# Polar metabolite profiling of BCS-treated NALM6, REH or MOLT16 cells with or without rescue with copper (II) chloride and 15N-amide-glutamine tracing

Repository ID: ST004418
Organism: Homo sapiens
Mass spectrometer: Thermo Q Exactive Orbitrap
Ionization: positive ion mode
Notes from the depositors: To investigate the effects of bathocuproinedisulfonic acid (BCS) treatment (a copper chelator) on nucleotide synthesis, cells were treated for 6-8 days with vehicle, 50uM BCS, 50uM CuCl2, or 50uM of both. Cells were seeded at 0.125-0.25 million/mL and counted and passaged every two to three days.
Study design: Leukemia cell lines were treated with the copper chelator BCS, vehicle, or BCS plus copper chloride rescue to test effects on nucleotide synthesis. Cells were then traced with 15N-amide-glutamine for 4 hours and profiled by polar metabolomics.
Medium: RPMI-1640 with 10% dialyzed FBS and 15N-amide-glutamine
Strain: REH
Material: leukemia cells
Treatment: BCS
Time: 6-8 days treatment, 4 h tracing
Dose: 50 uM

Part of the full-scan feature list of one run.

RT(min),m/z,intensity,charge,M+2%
1.92,255.122,1.6e5,-,-
1.92,392.253,1.4e5,-,-
1.94,343.152,6.9e5,-,-
1.94,105.034,4.2e5,-,-
1.94,675.538,3.0e5,-,-
1.94,972.729,2.1e5,-,-
1.94,164.079,2.1e5,-,-
1.94,702.560,1.4e5,-,-
1.94,217.119,1.3e5,-,-
1.97,441.126,5.8e5,1,-
1.97,475.087,5.7e5,1,32
1.97,329.004,2.7e5,-,-
1.97,276.195,1.4e5,-,-
1.97,288.252,1.3e5,-,-
1.99,168.077,2.2e5,-,-
1.99,195.088,2.1e5,-,-
1.99,401.206,1.6e5,-,-
1.99,169.072,1.3e5,-,-
2.02,501.115,1.3e5,-,-
2.04,118.065,5.6e5,-,-
2.04,87.511,2.3e5,-,-
2.04,192.139,2.2e5,-,-
2.04,269.210,1.6e5,-,-
2.04,689.554,1.5e5,-,-
2.04,193.159,1.5e5,-,-
2.04,313.142,1.5e5,-,-
2.04,544.341,1.5e5,-,-
2.04,291.252,1.2e5,-,-
2.06,496.340,6.9e5,1,-
2.06,522.356,3.5e5,1,-
2.06,82.955,2.3e5,-,-
2.06,373.174,2.3e5,-,-
2.06,378.986,1.8e5,-,-
2.09,176.071,7.6e5,-,-
2.09,264.078,6.7e5,1,38
2.09,380.164,3.0e5,-,-
2.09,648.627,1.6e5,-,-
2.09,473.083,1.4e5,-,-
2.09,362.758,1.3e5,-,-
2.11,251.185,4.8e5,-,-
2.11,124.083,4.7e5,-,-
2.11,209.154,2.7e5,-,-
2.11,620.434,2.0e5,-,-
2.11,124.093,2.0e5,-,-
2.11,356.013,1.6e5,-,-
2.11,722.507,1.4e5,-,-
2.11,193.123,1.1e5,-,-
2.14,198.186,3.1e5,-,-
2.14,309.126,3.0e5,-,-
2.14,476.306,2.2e5,-,-
2.14,309.226,1.8e5,-,-
2.14,242.175,1.6e5,-,-
2.14,281.139,1.5e5,-,-
2.14,250.062,1.5e5,-,-
2.14,237.169,1.4e5,-,-
2.14,520.334,1.4e5,-,-
2.16,211.097,2.0e5,-,-
2.16,461.358,1.7e5,-,-
2.16,127.050,1.5e5,-,-
2.16,180.175,1.5e5,-,-
2.16,211.170,1.4e5,-,-
2.16,164.144,1.2e5,-,-
2.16,289.248,1.1e5,-,-
2.19,432.279,2.4e5,-,-
2.19,302.243,2.2e5,-,-
2.19,216.196,1.8e5,-,-
2.21,444.379,1.6e5,-,-
2.21,217.107,1.4e5,-,-
2.21,741.524,1.3e5,-,-
2.23,388.253,3.4e5,-,-
2.26,330.053,3.5e5,-,-
2.26,193.144,3.1e5,-,-
2.26,230.175,2.4e5,-,-
2.26,193.061,2.2e5,-,-
2.26,199.119,1.9e5,-,-
2.26,210.135,1.8e5,-,-
2.26,171.088,1.8e5,-,-
2.26,116.082,1.5e5,-,-
2.26,139.123,1.3e5,-,-
2.26,182.104,1.2e5,-,-
2.28,212.165,5.3e5,-,-
2.28,252.097,1.9e5,-,-
2.28,222.135,1.5e5,-,-
2.28,195.138,1.5e5,-,-
2.31,144.982,1.2e5,-,-
2.33,219.113,2.2e5,-,-
2.33,163.133,2.1e5,-,-
2.33,179.130,1.4e5,-,-
2.36,157.136,7.1e5,-,-
2.36,249.134,6.5e5,-,-
2.36,300.200,5.4e5,-,-
2.36,344.226,4.4e5,-,-
2.36,283.174,3.8e5,-,-
2.36,358.367,2.0e5,-,-
2.36,427.094,1.7e5,-,-
2.36,343.294,1.4e5,-,-
2.38,222.032,4.4e5,-,-
2.38,529.049,3.2e5,-,-
2.41,432.085,6.2e5,1,-
2.41,124.083,6.1e5,-,-
2.41,178.098,4.9e5,-,-
2.41,216.123,2.4e5,-,-
2.41,180.102,1.9e5,-,-
2.41,221.170,1.9e5,-,-
2.41,248.102,1.7e5,-,-
2.43,460.082,8.8e5,1,-
2.43,338.097,8.3e5,-,-
2.43,813.679,5.7e5,1,-
2.43,445.051,5.1e5,-,-
2.43,220.072,5.0e5,-,-
2.43,198.149,4.1e5,-,-
2.43,196.097,3.9e5,-,-
2.43,256.175,3.6e5,-,-
2.43,378.074,2.5e5,-,-
2.43,90.066,2.3e5,-,-
2.43,214.180,2.2e5,-,-
2.43,309.107,2.2e5,-,-
2.43,435.150,2.1e5,-,-
2.43,269.076,2.0e5,-,-
2.43,81.394,1.8e5,-,-
2.43,318.053,1.4e5,-,-
2.46,404.074,8.0e5,-,-
2.46,446.992,8.0e5,-,-
2.46,151.087,7.5e5,-,-
2.46,147.055,6.5e5,-,-
2.46,380.035,5.8e5,-,-
2.46,250.118,5.1e5,-,-
2.46,405.139,5.1e5,-,-
2.46,485.111,4.8e5,-,-
2.46,393.158,3.7e5,-,-
2.46,403.124,3.6e5,-,-
2.46,437.075,3.4e5,-,-
2.46,398.046,3.4e5,-,-
2.46,261.086,3.3e5,-,-
2.46,237.098,3.2e5,-,-
2.46,255.061,2.9e5,-,-
2.46,361.049,2.5e5,-,-
2.46,107.060,2.4e5,-,-
2.46,289.066,2.3e5,-,-
2.46,202.087,2.1e5,-,-
2.46,97.064,2.0e5,-,-
2.46,219.057,2.0e5,-,-
2.46,364.059,1.6e5,-,-
2.46,170.097,1.6e5,-,-
2.48,167.074,3.5e5,-,-
2.48,462.966,3.4e5,-,-
2.48,122.080,2.6e5,-,-
2.48,139.050,1.4e5,-,-
2.50,370.045,4.8e5,-,-
2.53,114.092,8.2e5,-,-
2.53,169.089,2.0e5,-,-
2.53,86.060,1.7e5,-,-
2.55,99.079,5.4e5,-,-
2.55,139.074,4.5e5,-,-
2.55,423.150,4.2e5,-,-
2.55,208.108,3.9e5,-,-
2.55,282.108,3.6e5,-,-
2.55,298.102,3.0e5,-,-
2.55,143.082,1.3e5,-,-
2.60,168.079,5.4e5,-,-
2.60,86.079,3.9e5,-,-
2.60,84.620,3.1e5,-,-
2.60,167.024,2.2e5,-,-
2.60,226.082,1.9e5,-,-
2.63,241.081,6.6e5,-,-
2.63,586.123,2.8e5,-,-
2.63,138.075,2.5e5,-,-
2.63,179.082,2.4e5,-,-
2.63,300.070,2.3e5,-,-
2.63,211.046,1.9e5,-,-
2.63,145.097,1.6e5,-,-
2.63,421.134,1.4e5,-,-
2.65,431.035,7.4e5,-,-
2.65,341.140,3.0e5,-,-
2.65,164.082,2.9e5,-,-
2.65,206.093,2.3e5,-,-
2.65,138.079,2.1e5,-,-
2.65,98.048,2.1e5,-,-
2.65,208.016,1.6e5,-,-
2.65,693.557,1.6e5,-,-
2.68,347.079,7.8e5,-,-
2.68,470.068,6.8e5,-,-
2.68,295.091,3.7e5,-,-
2.68,283.029,3.7e5,-,-
2.68,389.105,2.9e5,-,-
2.68,249.086,2.9e5,-,-
2.68,478.091,2.2e5,-,-
2.68,194.082,2.0e5,-,-
2.68,663.452,2.0e5,-,-
2.68,387.111,1.9e5,-,-
2.68,196.127,1.9e5,-,-
2.68,221.092,1.9e5,-,-
2.68,358.367,1.4e5,-,-
2.68,178.061,1.3e5,-,-
2.68,127.106,1.3e5,-,-
2.70,168.079,4.4e5,-,-
2.70,229.070,4.1e5,-,-
2.70,193.078,2.6e5,-,-
2.70,168.123,2.6e5,-,-
2.70,271.055,2.4e5,-,-
